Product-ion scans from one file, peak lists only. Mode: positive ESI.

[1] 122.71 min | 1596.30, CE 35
mz[454.05]=72
mz[831.62]=110
mz[1028.83]=117
mz[1078.69]=999
mz[1087.31]=75
mz[1222.91]=73
mz[1250.61]=131
mz[1278.73]=221
mz[1324.72]=127
mz[1361.74]=215
mz[1366.11]=146
mz[1367.78]=113
mz[1375.62]=966
mz[1407.30]=71
mz[1455.79]=611
mz[1508.53]=326
mz[1523.68]=117
mz[1526.94]=330
mz[1528.80]=235
mz[1529.51]=186
mz[1578.02]=171
mz[1578.95]=140

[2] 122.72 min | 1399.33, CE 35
mz[605.54]=434
mz[628.49]=296
mz[771.31]=213
mz[963.76]=678
mz[981.85]=360
mz[1013.39]=510
mz[1027.74]=844
mz[1028.79]=226
mz[1144.24]=545
mz[1158.67]=271
mz[1168.35]=517
mz[1206.54]=510
mz[1241.97]=321
mz[1242.57]=248
mz[1266.25]=403
mz[1284.75]=472
mz[1313.06]=236
mz[1334.19]=999
mz[1336.26]=239
mz[1352.74]=307
mz[1384.10]=206
mz[1384.82]=233

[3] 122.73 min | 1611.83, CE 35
mz[554.10]=168
mz[587.53]=248
mz[592.64]=501
mz[628.55]=391
mz[650.55]=999
mz[805.42]=225
mz[1012.80]=166
mz[1025.40]=305
mz[1030.69]=569
mz[1236.67]=300
mz[1341.49]=787
mz[1350.67]=276
mz[1385.86]=814
mz[1407.53]=890
mz[1410.26]=547
mz[1498.71]=414
mz[1522.73]=170
mz[1539.63]=692
mz[1544.94]=201
mz[1594.17]=137
mz[1594.93]=376
mz[1595.94]=261

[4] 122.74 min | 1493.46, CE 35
mz[553.26]=150
mz[814.49]=191
mz[890.99]=210
mz[944.74]=437
mz[1025.09]=999
mz[1045.77]=395
mz[1052.91]=181
mz[1100.67]=247
mz[1132.36]=500
mz[1189.00]=300
mz[1217.51]=256
mz[1274.70]=490
mz[1282.05]=204
mz[1315.40]=360
mz[1323.99]=753
mz[1349.81]=875
mz[1372.13]=198
mz[1407.43]=231
mz[1423.00]=444
mz[1475.05]=569
mz[1475.95]=235
mz[1480.08]=308

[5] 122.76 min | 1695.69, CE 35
mz[1006.15]=706
mz[1253.37]=488
mz[1256.57]=410
mz[1354.21]=569
mz[1361.97]=390
mz[1365.84]=444
mz[1404.71]=563
mz[1455.36]=608
mz[1459.02]=391
mz[1461.20]=416
mz[1466.88]=479
mz[1468.02]=482
mz[1469.26]=380
mz[1471.79]=399
mz[1498.47]=513
mz[1562.24]=649
mz[1577.63]=411
mz[1579.31]=451
mz[1612.28]=678
mz[1623.80]=857
mz[1626.26]=480
mz[1627.89]=999

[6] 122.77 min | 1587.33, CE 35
mz[626.49]=250
mz[1047.58]=691
mz[1057.43]=431
mz[1073.30]=525
mz[1160.87]=420
mz[1296.09]=568
mz[1299.15]=684
mz[1327.11]=472
mz[1353.99]=999
mz[1379.72]=354
mz[1401.81]=350
mz[1421.79]=318
mz[1448.89]=388
mz[1449.50]=835
mz[1457.70]=500
mz[1464.96]=434
mz[1501.59]=280
mz[1510.78]=647
mz[1517.26]=449
mz[1522.56]=254
mz[1543.33]=433
mz[1568.52]=254

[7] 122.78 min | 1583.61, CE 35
mz[813.50]=73
mz[859.27]=75
mz[975.20]=87
mz[984.13]=158
mz[1065.67]=185
mz[1104.37]=229
mz[1167.17]=173
mz[1175.49]=82
mz[1188.47]=103
mz[1280.77]=111
mz[1362.93]=220
mz[1401.73]=179
mz[1412.63]=150
mz[1419.63]=86
mz[1422.47]=305
mz[1428.57]=79
mz[1437.80]=258
mz[1462.34]=398
mz[1500.03]=145
mz[1503.43]=232
mz[1506.33]=77
mz[1564.48]=999

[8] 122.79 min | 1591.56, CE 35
mz[544.06]=430
mz[574.63]=344
mz[657.16]=416
mz[690.44]=181
mz[778.76]=177
mz[896.48]=685
mz[944.69]=510
mz[956.29]=440
mz[983.25]=300
mz[1117.57]=305
mz[1252.60]=230
mz[1332.95]=527
mz[1361.46]=229
mz[1389.90]=252
mz[1434.00]=309
mz[1446.85]=315
mz[1457.90]=517
mz[1468.60]=250
mz[1477.06]=259
mz[1522.84]=307
mz[1572.91]=196
mz[1576.60]=999

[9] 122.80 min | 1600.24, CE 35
mz[665.49]=97
mz[847.76]=206
mz[861.48]=310
mz[922.96]=354
mz[1063.75]=150
mz[1084.07]=86
mz[1099.84]=181
mz[1132.58]=253
mz[1212.82]=256
mz[1312.81]=85
mz[1379.64]=142
mz[1382.17]=282
mz[1410.52]=288
mz[1432.21]=88
mz[1469.59]=237
mz[1480.69]=568
mz[1483.91]=171
mz[1486.24]=235
mz[1507.75]=295
mz[1528.27]=280
mz[1555.22]=145
mz[1582.09]=999

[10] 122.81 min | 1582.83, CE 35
mz[519.40]=208
mz[834.61]=420
mz[980.53]=232
mz[1016.86]=550
mz[1061.62]=624
mz[1109.82]=269
mz[1135.59]=289
mz[1138.02]=263
mz[1139.76]=214
mz[1145.23]=737
mz[1152.00]=279
mz[1195.15]=999
mz[1215.38]=542
mz[1378.51]=967
mz[1406.44]=344
mz[1437.05]=602
mz[1454.86]=208
mz[1509.25]=872
mz[1516.85]=518
mz[1564.46]=577
mz[1565.24]=206
mz[1566.00]=425

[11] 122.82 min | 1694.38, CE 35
mz[1096.95]=370
mz[1173.12]=548
mz[1303.80]=498
mz[1357.41]=453
mz[1388.50]=493
mz[1398.62]=608
mz[1449.83]=780
mz[1461.50]=559
mz[1467.93]=359
mz[1471.25]=542
mz[1474.10]=469
mz[1488.39]=467
mz[1490.09]=999
mz[1507.82]=796
mz[1518.99]=780
mz[1535.20]=663
mz[1564.48]=480
mz[1571.54]=798
mz[1572.20]=786
mz[1578.01]=700
mz[1601.75]=460
mz[1626.27]=776

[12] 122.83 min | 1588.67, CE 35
mz[638.00]=237
mz[790.67]=364
mz[1003.52]=717
mz[1133.81]=415
mz[1140.50]=302
mz[1151.53]=254
mz[1152.37]=397
mz[1159.89]=878
mz[1181.08]=400
mz[1194.22]=370
mz[1225.56]=358
mz[1276.61]=414
mz[1278.89]=536
mz[1322.84]=423
mz[1330.29]=490
mz[1349.98]=302
mz[1424.95]=351
mz[1456.90]=355
mz[1500.47]=740
mz[1570.23]=999
mz[1571.15]=913
mz[1572.01]=263

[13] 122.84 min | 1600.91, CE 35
mz[517.40]=141
mz[1006.32]=999
mz[1008.59]=236
mz[1075.83]=107
mz[1085.54]=670
mz[1097.45]=107
mz[1121.36]=146
mz[1140.52]=364
mz[1223.10]=226
mz[1241.36]=171
mz[1288.34]=907
mz[1323.84]=145
mz[1333.86]=449
mz[1464.74]=172
mz[1469.86]=719
mz[1471.89]=163
mz[1490.86]=226
mz[1508.71]=102
mz[1518.58]=102
mz[1541.78]=240
mz[1582.37]=745
mz[1583.99]=92

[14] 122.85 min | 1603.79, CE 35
mz[486.00]=113
mz[712.99]=112
mz[798.23]=155
mz[862.27]=189
mz[894.66]=110
mz[925.67]=129
mz[964.79]=166
mz[1184.17]=147
mz[1185.12]=178
mz[1256.54]=244
mz[1268.66]=269
mz[1360.78]=999
mz[1471.99]=156
mz[1472.97]=116
mz[1478.50]=336
mz[1516.98]=102
mz[1525.46]=408
mz[1536.11]=186
mz[1558.50]=102
mz[1585.13]=252
mz[1586.16]=888
mz[1587.06]=539

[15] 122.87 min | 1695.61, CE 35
mz[802.04]=437
mz[1085.29]=628
mz[1121.99]=397
mz[1157.81]=479
mz[1233.89]=576
mz[1237.93]=920
mz[1284.27]=440
mz[1316.69]=410
mz[1397.80]=375
mz[1409.99]=493
mz[1435.13]=580
mz[1455.10]=432
mz[1463.83]=642
mz[1476.11]=427
mz[1508.59]=589
mz[1522.73]=999
mz[1537.69]=520
mz[1554.12]=443
mz[1559.89]=436
mz[1615.71]=654
mz[1623.25]=674
mz[1677.14]=518

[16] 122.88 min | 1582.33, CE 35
mz[541.34]=186
mz[1039.53]=227
mz[1094.40]=288
mz[1117.13]=238
mz[1162.35]=292
mz[1181.17]=998
mz[1244.03]=435
mz[1250.82]=338
mz[1270.63]=653
mz[1296.59]=458
mz[1309.56]=216
mz[1333.90]=233
mz[1345.66]=913
mz[1378.43]=744
mz[1380.71]=246
mz[1413.32]=999
mz[1491.88]=973
mz[1500.70]=212
mz[1509.62]=354
mz[1562.41]=194
mz[1563.44]=294
mz[1564.29]=329

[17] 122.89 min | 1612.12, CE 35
mz[478.60]=99
mz[681.39]=64
mz[766.78]=71
mz[937.74]=238
mz[995.55]=99
mz[1008.27]=95
mz[1040.25]=999
mz[1221.57]=297
mz[1229.08]=202
mz[1310.70]=270
mz[1332.99]=129
mz[1359.89]=54
mz[1386.63]=105
mz[1398.14]=303
mz[1465.28]=105
mz[1482.08]=450
mz[1497.93]=370
mz[1523.11]=136
mz[1530.71]=40
mz[1546.48]=238
mz[1568.66]=275
mz[1594.89]=64

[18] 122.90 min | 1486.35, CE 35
mz[684.40]=244
mz[884.55]=335
mz[909.28]=670
mz[987.45]=599
mz[1011.19]=377
mz[1174.46]=543
mz[1185.97]=587
mz[1201.60]=272
mz[1246.61]=370
mz[1256.90]=565
mz[1306.63]=611
mz[1321.88]=303
mz[1343.46]=252
mz[1346.19]=236
mz[1355.56]=225
mz[1364.70]=613
mz[1372.22]=248
mz[1403.39]=238
mz[1410.37]=321
mz[1415.82]=350
mz[1421.82]=221
mz[1467.78]=999

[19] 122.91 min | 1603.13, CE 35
mz[557.38]=356
mz[744.67]=268
mz[967.32]=158
mz[1074.92]=646
mz[1123.03]=80
mz[1221.78]=311
mz[1260.68]=330
mz[1261.60]=158
mz[1332.74]=559
mz[1346.09]=420
mz[1411.98]=283
mz[1428.79]=222
mz[1456.47]=200
mz[1468.77]=999
mz[1484.06]=835
mz[1490.86]=418
mz[1510.08]=755
mz[1511.95]=259
mz[1517.01]=282
mz[1586.16]=136

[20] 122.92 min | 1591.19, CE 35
mz[654.47]=125
mz[999.92]=105
mz[1020.72]=179
mz[1127.38]=117
mz[1146.58]=328
mz[1175.01]=108
mz[1262.91]=107
mz[1263.89]=107
mz[1266.55]=399
mz[1270.89]=311
mz[1282.08]=999
mz[1313.96]=177
mz[1326.22]=149
mz[1341.36]=216
mz[1361.75]=136
mz[1445.76]=94
mz[1469.45]=268
mz[1470.68]=184
mz[1473.91]=352
mz[1515.88]=662
mz[1519.51]=108
mz[1572.77]=220

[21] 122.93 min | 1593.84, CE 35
mz[488.41]=211
mz[946.49]=235
mz[1077.93]=218
mz[1120.35]=246
mz[1293.49]=299
mz[1300.37]=245
mz[1308.00]=182
mz[1327.69]=999
mz[1350.35]=410
mz[1362.71]=192
mz[1393.08]=265
mz[1399.85]=380
mz[1446.23]=398
mz[1460.99]=332
mz[1463.61]=194
mz[1505.58]=202
mz[1516.08]=723
mz[1527.37]=198
mz[1550.47]=592
mz[1574.49]=744
mz[1575.10]=286
mz[1575.87]=228

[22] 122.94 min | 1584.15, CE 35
mz[610.46]=265
mz[767.10]=257
mz[999.29]=349
mz[1018.22]=416
mz[1058.08]=388
mz[1094.07]=368
mz[1102.49]=466
mz[1106.21]=999
mz[1146.25]=306
mz[1170.81]=389
mz[1230.86]=287
mz[1237.30]=209
mz[1243.25]=840
mz[1257.02]=274
mz[1304.64]=616
mz[1327.69]=406
mz[1394.37]=478
mz[1443.11]=894
mz[1455.80]=340
mz[1460.66]=590
mz[1467.92]=272
mz[1510.42]=266

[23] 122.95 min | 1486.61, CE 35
mz[552.96]=273
mz[925.72]=400
mz[988.81]=740
mz[998.87]=255
mz[1052.62]=298
mz[1115.87]=225
mz[1131.92]=272
mz[1134.69]=363
mz[1157.71]=999
mz[1171.66]=290
mz[1174.97]=228
mz[1229.41]=254
mz[1264.26]=395
mz[1277.46]=216
mz[1310.20]=587
mz[1315.47]=501
mz[1319.07]=360
mz[1330.02]=312
mz[1354.65]=360
mz[1394.83]=255
mz[1409.25]=269
mz[1468.90]=710

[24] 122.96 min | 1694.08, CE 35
mz[989.39]=389
mz[1060.67]=190
mz[1145.89]=202
mz[1157.03]=224
mz[1209.87]=307
mz[1245.87]=281
mz[1272.61]=312
mz[1311.62]=329
mz[1315.74]=329
mz[1320.09]=218
mz[1329.15]=290
mz[1374.31]=205
mz[1439.83]=214
mz[1449.09]=422
mz[1462.50]=217
mz[1480.78]=230
mz[1485.08]=256
mz[1534.89]=567
mz[1606.39]=484
mz[1623.80]=242
mz[1625.77]=684
mz[1675.20]=999

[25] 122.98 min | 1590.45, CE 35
mz[760.42]=234
mz[803.15]=201
mz[995.87]=337
mz[1011.81]=453
mz[1109.58]=330
mz[1194.51]=599
mz[1207.15]=130
mz[1227.98]=149
mz[1277.01]=178
mz[1288.48]=652
mz[1310.12]=228
mz[1343.53]=331
mz[1363.16]=171
mz[1417.70]=115
mz[1426.76]=117
mz[1441.84]=203
mz[1447.52]=999
mz[1460.62]=354
mz[1499.22]=234
mz[1546.22]=214
mz[1573.58]=397
mz[1574.33]=940

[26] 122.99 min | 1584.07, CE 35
mz[754.28]=163
mz[840.44]=228
mz[1167.01]=129
mz[1168.21]=222
mz[1170.05]=349
mz[1233.73]=301
mz[1243.34]=454
mz[1284.45]=417
mz[1328.05]=324
mz[1337.48]=435
mz[1344.70]=196
mz[1345.90]=475
mz[1362.00]=279
mz[1420.46]=282
mz[1436.27]=207
mz[1440.61]=173
mz[1466.16]=485
mz[1508.92]=355
mz[1516.38]=217
mz[1565.20]=999
mz[1567.14]=342
mz[1567.88]=212

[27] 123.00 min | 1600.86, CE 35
mz[843.68]=241
mz[914.79]=192
mz[921.46]=202
mz[946.78]=133
mz[1043.86]=72
mz[1256.87]=795
mz[1266.05]=999
mz[1327.32]=253
mz[1378.51]=187
mz[1417.01]=179
mz[1430.85]=134
mz[1450.35]=115
mz[1463.12]=107
mz[1476.57]=431
mz[1479.38]=406
mz[1484.69]=73
mz[1509.82]=283
mz[1515.94]=161
mz[1520.40]=134
mz[1535.51]=73
mz[1536.42]=222
mz[1581.91]=276

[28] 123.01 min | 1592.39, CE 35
mz[861.00]=246
mz[1003.86]=269
mz[1014.70]=200
mz[1046.64]=340
mz[1102.00]=381
mz[1202.37]=236
mz[1237.44]=242
mz[1271.35]=426
mz[1298.51]=289
mz[1300.57]=290
mz[1346.96]=337
mz[1384.41]=226
mz[1394.65]=498
mz[1398.44]=972
mz[1421.65]=350
mz[1464.28]=556
mz[1470.46]=999
mz[1479.83]=181
mz[1514.76]=596
mz[1515.46]=316
mz[1524.91]=522
mz[1575.71]=138

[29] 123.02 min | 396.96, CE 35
mz[118.93]=258
mz[175.93]=153
mz[232.21]=564
mz[277.93]=344
mz[313.58]=95
mz[320.59]=88
mz[321.96]=576
mz[323.03]=111
mz[325.17]=186
mz[335.92]=114
mz[340.00]=999
mz[341.04]=87
mz[341.85]=115
mz[351.10]=87
mz[352.95]=100
mz[354.06]=384
mz[355.19]=568
mz[368.97]=125
mz[373.01]=105
mz[378.33]=433
mz[379.28]=268
mz[387.69]=221

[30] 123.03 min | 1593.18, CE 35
mz[676.82]=234
mz[771.48]=277
mz[777.45]=337
mz[789.36]=155
mz[802.20]=83
mz[931.48]=119
mz[934.48]=196
mz[1006.71]=323
mz[1164.94]=61
mz[1224.48]=340
mz[1303.99]=193
mz[1365.76]=139
mz[1391.16]=272
mz[1399.43]=83
mz[1404.73]=100
mz[1423.97]=91
mz[1425.58]=125
mz[1427.19]=158
mz[1430.44]=315
mz[1465.88]=119
mz[1519.02]=999

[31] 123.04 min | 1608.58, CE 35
mz[582.85]=354
mz[884.29]=417
mz[886.88]=345
mz[967.98]=999
mz[1013.72]=402
mz[1035.49]=259
mz[1123.78]=240
mz[1140.63]=300
mz[1205.26]=219
mz[1293.56]=281
mz[1355.44]=317
mz[1380.42]=428
mz[1465.55]=296
mz[1481.33]=266
mz[1487.27]=234
mz[1522.19]=165
mz[1525.64]=176
mz[1528.06]=223
mz[1531.72]=473
mz[1543.97]=232
mz[1590.93]=409
mz[1592.28]=241

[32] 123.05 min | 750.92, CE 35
mz[240.11]=87
mz[353.26]=218
mz[354.21]=147
mz[371.23]=90
mz[388.35]=80
mz[422.03]=171
mz[423.16]=77
mz[440.42]=104
mz[450.23]=80
mz[457.43]=104
mz[467.13]=220
mz[468.26]=223
mz[475.41]=440
mz[485.30]=333
mz[508.57]=174
mz[565.61]=381
mz[622.11]=248
mz[661.56]=349
mz[662.49]=80
mz[665.65]=999
mz[733.26]=182
mz[741.82]=81

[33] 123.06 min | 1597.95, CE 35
mz[465.79]=274
mz[724.70]=274
mz[798.47]=454
mz[849.86]=346
mz[951.83]=479
mz[972.39]=647
mz[1156.45]=624
mz[1202.89]=361
mz[1237.81]=454
mz[1266.46]=297
mz[1325.34]=789
mz[1328.65]=999
mz[1369.30]=874
mz[1375.01]=352
mz[1382.64]=657
mz[1424.97]=316
mz[1426.89]=252
mz[1444.22]=251
mz[1449.23]=675
mz[1464.70]=552
mz[1483.93]=495
mz[1516.08]=843

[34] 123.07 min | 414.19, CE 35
mz[158.82]=110
mz[262.15]=97
mz[301.23]=494
mz[325.87]=93
mz[340.11]=195
mz[354.09]=209
mz[357.24]=107
mz[357.87]=202
mz[358.83]=108
mz[369.15]=582
mz[370.14]=176
mz[371.08]=82
mz[373.09]=269
mz[375.72]=293
mz[385.92]=151
mz[390.74]=179
mz[393.61]=142
mz[396.22]=540
mz[397.12]=999
mz[402.28]=183
mz[404.68]=102
mz[413.95]=278

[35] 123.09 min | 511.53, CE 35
mz[187.28]=192
mz[256.54]=211
mz[260.40]=194
mz[292.69]=157
mz[310.81]=231
mz[384.50]=184
mz[437.98]=389
mz[443.93]=193
mz[445.90]=296
mz[449.15]=186
mz[451.30]=270
mz[454.91]=383
mz[459.88]=313
mz[468.18]=345
mz[493.19]=999
mz[494.39]=512
mz[495.82]=250
mz[498.39]=432
mz[502.50]=458
mz[506.38]=180
mz[509.71]=152
mz[511.79]=209

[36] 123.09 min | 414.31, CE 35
mz[296.05]=66
mz[298.19]=70
mz[301.38]=84
mz[326.16]=66
mz[327.11]=104
mz[342.02]=77
mz[344.89]=112
mz[350.25]=108
mz[352.02]=94
mz[354.30]=77
mz[357.83]=132
mz[369.15]=609
mz[370.04]=100
mz[370.84]=110
mz[372.18]=104
mz[373.05]=133
mz[375.82]=113
mz[387.23]=92
mz[390.32]=88
mz[391.01]=124
mz[396.23]=519
mz[397.18]=999

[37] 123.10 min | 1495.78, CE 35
mz[622.50]=310
mz[907.47]=322
mz[1014.51]=306
mz[1042.06]=337
mz[1072.70]=368
mz[1118.56]=507
mz[1150.02]=284
mz[1222.45]=932
mz[1256.02]=760
mz[1329.19]=472
mz[1338.88]=369
mz[1352.11]=283
mz[1353.26]=659
mz[1357.42]=959
mz[1375.81]=353
mz[1377.12]=728
mz[1403.52]=313
mz[1421.69]=802
mz[1430.64]=555
mz[1477.04]=935
mz[1478.00]=999
mz[1483.55]=466

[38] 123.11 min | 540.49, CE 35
mz[217.41]=227
mz[330.01]=217
mz[340.45]=240
mz[358.14]=422
mz[406.79]=422
mz[427.04]=256
mz[428.19]=270
mz[434.04]=219
mz[453.93]=267
mz[469.47]=520
mz[479.02]=216
mz[481.52]=532
mz[482.75]=255
mz[489.21]=248
mz[497.96]=358
mz[513.45]=252
mz[522.28]=999
mz[523.24]=895
mz[530.68]=360
mz[531.59]=346
mz[533.10]=427
mz[540.61]=287

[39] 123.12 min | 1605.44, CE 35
mz[472.30]=231
mz[613.36]=619
mz[670.79]=327
mz[849.46]=169
mz[1008.82]=156
mz[1048.21]=210
mz[1177.48]=140
mz[1213.42]=245
mz[1241.36]=383
mz[1271.35]=369
mz[1294.84]=426
mz[1346.86]=777
mz[1380.07]=321
mz[1405.55]=999
mz[1425.91]=151
mz[1435.36]=144
mz[1437.24]=177
mz[1475.46]=711
mz[1527.18]=142
mz[1532.06]=341
mz[1587.44]=172
mz[1590.82]=923

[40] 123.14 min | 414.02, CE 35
mz[262.09]=166
mz[301.17]=712
mz[302.15]=106
mz[325.24]=143
mz[326.90]=103
mz[339.91]=139
mz[343.96]=170
mz[355.14]=283
mz[357.77]=510
mz[368.65]=222
mz[369.33]=619
mz[370.23]=271
mz[372.84]=259
mz[375.68]=195
mz[385.75]=280
mz[390.86]=417
mz[393.55]=152
mz[394.48]=155
mz[395.25]=370
mz[396.16]=999
mz[397.10]=247
mz[413.99]=324

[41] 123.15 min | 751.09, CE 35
mz[310.22]=197
mz[353.21]=310
mz[467.33]=185
mz[468.37]=198
mz[475.36]=710
mz[476.57]=148
mz[485.26]=252
mz[486.30]=369
mz[495.23]=174
mz[554.78]=297
mz[566.47]=534
mz[603.78]=211
mz[622.05]=441
mz[642.13]=209
mz[661.47]=522
mz[662.57]=342
mz[666.07]=999
mz[733.71]=728
mz[734.51]=367
mz[739.94]=383
mz[742.12]=254
mz[751.04]=166

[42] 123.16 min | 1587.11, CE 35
mz[575.33]=270
mz[888.65]=533
mz[950.45]=496
mz[956.43]=579
mz[974.82]=575
mz[1219.42]=999
mz[1237.94]=566
mz[1281.08]=337
mz[1296.54]=566
mz[1303.48]=814
mz[1318.77]=530
mz[1320.93]=350
mz[1360.72]=344
mz[1363.16]=277
mz[1388.16]=395
mz[1394.65]=286
mz[1404.44]=438
mz[1449.02]=282
mz[1451.06]=372
mz[1494.52]=401
mz[1505.94]=667
mz[1513.82]=380

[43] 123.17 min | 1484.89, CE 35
mz[591.58]=261
mz[706.35]=318
mz[769.03]=366
mz[779.68]=240
mz[930.71]=208
mz[980.53]=644
mz[1008.32]=194
mz[1189.65]=319
mz[1218.83]=463
mz[1247.99]=306
mz[1296.14]=268
mz[1300.31]=286
mz[1302.73]=608
mz[1324.86]=341
mz[1333.44]=999
mz[1368.36]=683
mz[1395.77]=384
mz[1398.83]=275
mz[1402.01]=517
mz[1415.36]=301
mz[1466.13]=364
mz[1466.92]=555

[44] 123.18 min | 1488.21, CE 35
mz[655.81]=364
mz[791.42]=596
mz[838.20]=192
mz[859.38]=207
mz[909.95]=525
mz[934.10]=474
mz[938.25]=176
mz[1131.61]=308
mz[1202.93]=181
mz[1257.61]=269
mz[1303.77]=200
mz[1341.92]=476
mz[1347.15]=211
mz[1355.86]=168
mz[1359.43]=183
mz[1362.74]=657
mz[1408.25]=423
mz[1423.08]=999
mz[1444.47]=612
mz[1448.03]=270
mz[1469.36]=759
mz[1470.04]=654

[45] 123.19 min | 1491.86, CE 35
mz[609.48]=218
mz[854.70]=187
mz[1009.85]=249
mz[1080.63]=643
mz[1109.80]=247
mz[1124.32]=739
mz[1139.91]=201
mz[1145.88]=349
mz[1202.10]=272
mz[1215.03]=270
mz[1242.72]=498
mz[1245.49]=647
mz[1272.82]=201
mz[1279.89]=846
mz[1337.71]=346
mz[1339.40]=275
mz[1340.76]=398
mz[1359.95]=908
mz[1418.40]=770
mz[1422.28]=248
mz[1430.13]=190
mz[1474.61]=999

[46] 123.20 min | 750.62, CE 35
mz[308.41]=246
mz[353.33]=402
mz[354.25]=489
mz[388.33]=274
mz[422.27]=229
mz[423.43]=260
mz[440.43]=517
mz[457.36]=366
mz[467.22]=614
mz[468.29]=614
mz[475.29]=764
mz[476.40]=224
mz[485.50]=929
mz[508.49]=429
mz[565.48]=760
mz[622.20]=377
mz[661.49]=897
mz[662.62]=314
mz[665.51]=999
mz[666.16]=733
mz[733.71]=324
mz[741.86]=234

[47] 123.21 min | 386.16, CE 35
mz[231.72]=110
mz[270.09]=122
mz[296.19]=147
mz[310.31]=229
mz[312.89]=97
mz[315.05]=107
mz[323.75]=115
mz[327.27]=155
mz[328.77]=144
mz[341.62]=299
mz[359.74]=128
mz[360.86]=166
mz[367.16]=545
mz[368.09]=328
mz[369.02]=402
mz[372.32]=134
mz[375.93]=106
mz[376.73]=127
mz[377.74]=115
mz[380.83]=119
mz[384.18]=91
mz[385.83]=999

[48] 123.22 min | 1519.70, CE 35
mz[704.53]=128
mz[818.42]=235
mz[822.71]=119
mz[884.14]=141
mz[906.24]=145
mz[988.41]=260
mz[1058.83]=149
mz[1236.82]=119
mz[1272.92]=253
mz[1283.44]=142
mz[1284.82]=165
mz[1349.49]=222
mz[1354.12]=604
mz[1388.84]=245
mz[1405.45]=119
mz[1431.39]=240
mz[1435.99]=999
mz[1447.03]=519
mz[1450.46]=358
mz[1452.86]=102
mz[1453.51]=162
mz[1501.30]=327

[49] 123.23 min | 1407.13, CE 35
mz[539.35]=150
mz[628.30]=114
mz[909.23]=363
mz[948.29]=109
mz[997.18]=254
mz[1074.67]=567
mz[1084.76]=131
mz[1091.63]=259
mz[1118.94]=432
mz[1150.63]=97
mz[1169.61]=207
mz[1212.25]=404
mz[1231.93]=108
mz[1257.60]=423
mz[1289.79]=157
mz[1295.64]=135
mz[1325.84]=424
mz[1328.17]=213
mz[1333.53]=108
mz[1343.70]=98
mz[1389.23]=999
mz[1389.86]=127

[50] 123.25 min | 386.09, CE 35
mz[264.05]=159
mz[271.88]=170
mz[305.41]=197
mz[307.55]=160
mz[310.21]=417
mz[311.19]=172
mz[313.20]=165
mz[315.80]=189
mz[327.31]=255
mz[329.06]=597
mz[330.39]=268
mz[340.97]=163
mz[341.95]=439
mz[345.10]=196
mz[359.53]=176
mz[360.83]=315
mz[366.26]=196
mz[367.31]=645
mz[368.23]=999
mz[369.41]=164
mz[376.95]=212
mz[385.93]=979

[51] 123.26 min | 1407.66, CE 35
mz[749.10]=49
mz[756.80]=128
mz[816.10]=56
mz[987.95]=129
mz[999.71]=59
mz[1068.75]=57
mz[1074.45]=69
mz[1096.22]=47
mz[1107.79]=69
mz[1233.69]=46
mz[1236.06]=39
mz[1243.07]=51
mz[1255.52]=67
mz[1257.54]=389
mz[1284.06]=108
mz[1291.56]=111
mz[1323.13]=115
mz[1336.70]=137
mz[1338.41]=999
mz[1346.82]=72
mz[1368.84]=78
mz[1389.96]=141

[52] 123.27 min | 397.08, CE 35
mz[118.90]=755
mz[176.10]=178
mz[195.85]=214
mz[232.13]=509
mz[271.10]=953
mz[278.03]=251
mz[313.53]=411
mz[322.24]=319
mz[325.25]=279
mz[336.29]=610
mz[340.18]=871
mz[353.22]=541
mz[354.02]=999
mz[358.92]=249
mz[362.87]=322
mz[370.48]=329
mz[373.90]=224
mz[378.17]=913
mz[379.27]=617
mz[381.19]=181
mz[387.76]=295
mz[394.53]=218

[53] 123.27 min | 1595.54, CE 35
mz[597.64]=228
mz[758.50]=280
mz[995.69]=269
mz[1149.41]=514
mz[1173.30]=169
mz[1218.31]=284
mz[1232.14]=183
mz[1257.77]=275
mz[1261.49]=181
mz[1277.66]=397
mz[1315.04]=171
mz[1325.39]=644
mz[1370.05]=166
mz[1378.07]=999
mz[1402.59]=206
mz[1422.04]=177
mz[1471.37]=372
mz[1510.77]=371
mz[1516.07]=247
mz[1575.40]=786
mz[1576.95]=630
mz[1578.17]=937

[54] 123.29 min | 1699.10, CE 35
mz[1131.69]=204
mz[1147.75]=184
mz[1172.47]=178
mz[1189.23]=244
mz[1202.49]=193
mz[1204.33]=221
mz[1323.74]=185
mz[1350.49]=192
mz[1359.25]=212
mz[1362.62]=174
mz[1383.99]=256
mz[1425.17]=168
mz[1449.34]=304
mz[1493.81]=336
mz[1495.60]=173
mz[1532.01]=258
mz[1542.34]=220
mz[1570.80]=300
mz[1616.85]=220
mz[1623.30]=291
mz[1679.28]=999
mz[1680.51]=565

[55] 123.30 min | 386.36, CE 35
mz[255.92]=125
mz[259.10]=132
mz[297.40]=156
mz[302.05]=168
mz[310.08]=276
mz[327.05]=220
mz[328.09]=150
mz[329.06]=367
mz[330.00]=219
mz[341.73]=427
mz[344.45]=259
mz[357.40]=137
mz[360.85]=290
mz[362.42]=139
mz[365.95]=178
mz[367.99]=634
mz[369.18]=732
mz[371.17]=255
mz[374.45]=298
mz[377.08]=157
mz[377.87]=163
mz[386.10]=999

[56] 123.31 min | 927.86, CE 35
mz[504.49]=200
mz[668.52]=237
mz[698.81]=220
mz[715.15]=184
mz[741.54]=161
mz[762.34]=151
mz[771.36]=176
mz[780.06]=163
mz[809.04]=184
mz[818.93]=235
mz[841.73]=298
mz[852.20]=268
mz[858.59]=170
mz[862.09]=247
mz[865.12]=391
mz[883.89]=194
mz[908.21]=377
mz[909.49]=999
mz[910.29]=410
mz[912.03]=941
mz[915.85]=562
mz[916.95]=620

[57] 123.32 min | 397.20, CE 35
mz[118.87]=310
mz[232.12]=84
mz[248.95]=145
mz[271.16]=999
mz[305.09]=94
mz[313.39]=226
mz[318.95]=79
mz[326.56]=115
mz[330.27]=89
mz[336.14]=157
mz[352.71]=108
mz[354.07]=341
mz[369.80]=102
mz[376.87]=94
mz[378.27]=83
mz[379.31]=333
mz[381.29]=90
mz[385.11]=86
mz[387.81]=199
mz[388.79]=150
mz[390.48]=116
mz[397.34]=88

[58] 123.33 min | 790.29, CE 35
mz[251.02]=52
mz[455.42]=53
mz[490.47]=69
mz[552.49]=53
mz[625.81]=56
mz[626.56]=56
mz[631.36]=92
mz[647.23]=159
mz[675.24]=60
mz[705.81]=59
mz[709.47]=60
mz[713.71]=112
mz[716.88]=83
mz[718.32]=111
mz[722.48]=97
mz[724.39]=128
mz[727.24]=130
mz[771.92]=999
mz[772.65]=487
mz[773.59]=168
mz[775.09]=83
mz[777.64]=52

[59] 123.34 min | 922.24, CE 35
mz[526.58]=179
mz[535.00]=128
mz[608.16]=370
mz[669.05]=162
mz[672.36]=407
mz[714.57]=270
mz[751.26]=231
mz[753.60]=452
mz[767.18]=181
mz[775.65]=159
mz[790.61]=185
mz[801.44]=154
mz[806.90]=334
mz[808.73]=441
mz[829.45]=389
mz[846.09]=165
mz[862.43]=125
mz[866.43]=125
mz[903.55]=240
mz[904.48]=463
mz[905.58]=167
mz[908.46]=999

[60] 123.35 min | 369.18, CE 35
mz[309.24]=35
mz[313.15]=999
mz[326.98]=79
mz[328.13]=25
mz[351.27]=42
mz[368.98]=34
